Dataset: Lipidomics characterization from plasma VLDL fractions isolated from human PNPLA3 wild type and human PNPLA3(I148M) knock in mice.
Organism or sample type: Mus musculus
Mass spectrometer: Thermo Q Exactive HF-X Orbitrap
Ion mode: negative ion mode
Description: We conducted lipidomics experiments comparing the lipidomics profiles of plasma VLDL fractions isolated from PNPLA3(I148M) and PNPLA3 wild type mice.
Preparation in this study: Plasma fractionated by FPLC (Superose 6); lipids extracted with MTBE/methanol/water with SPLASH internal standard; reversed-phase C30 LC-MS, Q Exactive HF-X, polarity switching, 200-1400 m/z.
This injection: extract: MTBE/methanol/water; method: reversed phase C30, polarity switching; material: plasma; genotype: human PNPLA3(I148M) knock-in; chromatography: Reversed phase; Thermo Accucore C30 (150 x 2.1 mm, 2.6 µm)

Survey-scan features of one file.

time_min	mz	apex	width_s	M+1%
7.32	582.8830	5.7e4	25	-
7.32	626.8560	5.3e4	13	-
7.36	815.6044	7.0e4	6	-
7.36	267.0679	6.7e4	13	-
7.36	505.9036	6.3e4	9	-
7.37	249.0232	1.6e5	94	-
7.37	256.9553	8.3e4	24	-
7.37	566.8933	7.1e4	6	-
7.38	250.9804	1.2e5	19	-
7.38	590.8980	1.0e5	59	-
7.38	236.9298	8.6e4	33	-
7.38	607.8522	6.5e4	41	-
7.40	249.9637	1.1e5	9	-
7.40	532.9309	5.8e4	14	-
7.40	343.1241	4.6e4	7	-
7.41	602.8536	1.2e5	61	-
7.41	249.1172	1.1e5	67	-
7.41	540.8334	5.7e4	17	-
7.43	793.6298	1.3e5	42	-
7.43	638.8128	1.2e5	47	-
7.43	623.8651	7.8e4	49	-
7.43	688.9584	5.6e4	6	-
7.44	372.1140	7.7e4	31	-
7.44	470.9128	7.5e4	21	-
7.44	245.9889	5.9e4	5	-
7.46	472.9114	8.9e4	32	-
7.46	508.8691	7.1e4	12	-
7.47	243.0604	9.6e4	37	-
7.47	249.9636	7.3e4	10	-
7.47	598.9225	7.1e4	27	-
7.47	650.8317	5.4e4	15	-
7.49	249.2134	7.7e4	12	-
7.50	362.8762	5.4e4	11	-
7.50	349.8736	5.2e4	14	-
7.52	838.9497	7.1e4	11	-
7.52	434.9802	4.8e4	8	-
7.53	249.0096	1.4e5	6	-
7.53	311.1693	9.0e4	8	-
7.53	692.7811	7.8e4	16	-
7.53	235.9192	7.7e4	9	-
7.53	367.1353	4.7e4	7	-
7.55	554.9394	6.6e4	11	-
7.55	605.8558	4.6e4	7	-
7.56	585.9097	8.4e4	25	-
7.56	490.8584	5.2e4	11	-
7.58	248.9368	1.4e5	11	-
7.58	571.8932	5.6e4	14	-
7.61	548.8827	8.2e4	26	-
7.61	245.9887	5.9e4	10	-
7.62	636.8773	8.3e4	19	-
7.62	494.8532	7.3e4	9	-
7.64	294.9538	8.1e4	16	-
7.64	621.8680	7.9e4	19	-
7.64	249.2186	7.3e4	9	-
7.65	372.1141	9.1e4	14	-
7.65	736.5863	8.8e4	26	-
7.65	644.8046	8.3e4	31	-
7.65	688.9580	5.9e4	11	-
7.65	574.8186	5.2e4	20	-
7.67	224.9626	1.3e5	32	-
7.67	690.7839	8.9e4	19	-
7.67	212.9648	7.4e4	22	-
7.67	844.9484	6.7e4	16	-
7.68	249.2139	9.1e4	4	-
7.68	548.9482	5.9e4	12	-
7.70	353.9547	6.2e4	8	-
7.70	582.8826	5.8e4	29	-
7.70	619.8698	5.4e4	4	-
7.70	227.0279	5.0e4	30	-
7.71	262.9896	8.9e4	74	-
7.71	467.9485	4.8e4	10	-
7.73	727.6488	6.3e4	11	-
7.73	403.0932	5.9e4	11	-
7.73	470.9137	4.7e4	10	-
7.76	480.9608	6.4e4	19	-
7.76	587.9065	6.3e4	13	-
7.76	244.1138	6.2e4	13	-
7.76	508.8695	5.1e4	14	-
7.77	343.1241	8.2e4	12	-
7.78	249.0143	8.1e4	6	-
7.80	256.9554	6.9e4	8	-
7.80	369.8787	4.9e4	11	-
7.81	250.9804	6.7e4	10	-
7.81	506.8719	5.5e4	10	-
7.83	554.9382	4.9e4	9	-
7.84	607.8522	6.3e4	4	-
7.86	248.8278	1.0e5	8	-
7.86	311.1690	8.5e4	96	-
7.86	249.9636	7.4e4	5	-
7.86	384.9482	6.4e4	29	-
7.89	299.0980	7.4e4	7	-
7.89	334.0261	7.0e4	5	-
7.90	522.9103	5.4e4	4	-
7.93	224.9626	1.1e5	11	-
7.95	248.9367	1.5e5	5	-
7.95	249.9638	8.4e4	5	-
7.95	359.1082	8.1e4	31	-
7.95	219.0983	6.4e4	27	-
7.96	600.9193	5.6e4	7	-
7.96	598.9222	5.3e4	11	-
